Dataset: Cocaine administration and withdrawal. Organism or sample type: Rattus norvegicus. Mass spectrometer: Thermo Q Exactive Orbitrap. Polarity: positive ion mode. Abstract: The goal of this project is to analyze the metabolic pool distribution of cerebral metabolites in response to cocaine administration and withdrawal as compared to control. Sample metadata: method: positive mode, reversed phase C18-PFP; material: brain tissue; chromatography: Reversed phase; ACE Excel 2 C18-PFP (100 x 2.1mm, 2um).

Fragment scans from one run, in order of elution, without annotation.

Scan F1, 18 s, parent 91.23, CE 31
m/z 63.19/3 73.15/100 74.23/3

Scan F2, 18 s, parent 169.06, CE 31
m/z 107.15/7 109.14/9 122.16/2 123.21/12 126.17/2 140.26/6 141.12/40 150.10/9 151.09/100 152.17/6

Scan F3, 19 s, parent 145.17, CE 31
m/z 85.13/100 86.13/7 99.21/4 103.11/5 127.07/53

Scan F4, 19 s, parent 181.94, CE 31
m/z 133.18/45 134.15/100 135.13/38 136.22/6 138.18/10 153.26/4 154.10/9 163.31/14 164.04/24 165.10/4

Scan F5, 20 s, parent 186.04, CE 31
m/z 110.15/43 120.00/12 123.10/11 139.11/10 143.04/18 157.16/12 167.08/61 168.25/34 169.12/48 170.09/100

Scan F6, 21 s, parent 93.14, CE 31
m/z 57.16/7 75.15/100

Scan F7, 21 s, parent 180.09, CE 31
m/z 133.11/50 134.16/67 135.20/15 138.25/18 145.20/5 151.03/10 152.10/21 161.19/11 162.12/46 163.08/100

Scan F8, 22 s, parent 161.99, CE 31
m/z 105.05/18 115.08/18 117.17/23 119.02/32 132.01/22 133.11/14 134.18/13 143.00/49 144.03/100 145.07/50

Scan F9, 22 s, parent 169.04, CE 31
m/z 107.16/8 109.07/9 122.12/2 123.13/14 126.14/2 140.24/6 141.21/42 150.20/14 151.09/100 152.09/6

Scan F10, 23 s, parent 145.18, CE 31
m/z 85.13/100 86.13/6 99.10/5 103.21/5 127.06/53

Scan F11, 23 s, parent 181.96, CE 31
m/z 105.09/3 133.14/48 134.16/100 135.13/37 136.17/6 138.16/11 154.16/9 163.17/12 164.03/25 165.07/3

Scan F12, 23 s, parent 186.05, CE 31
m/z 110.08/48 120.08/12 123.22/12 139.09/13 142.94/18 157.05/18 167.06/65 168.18/34 169.05/52 169.99/100
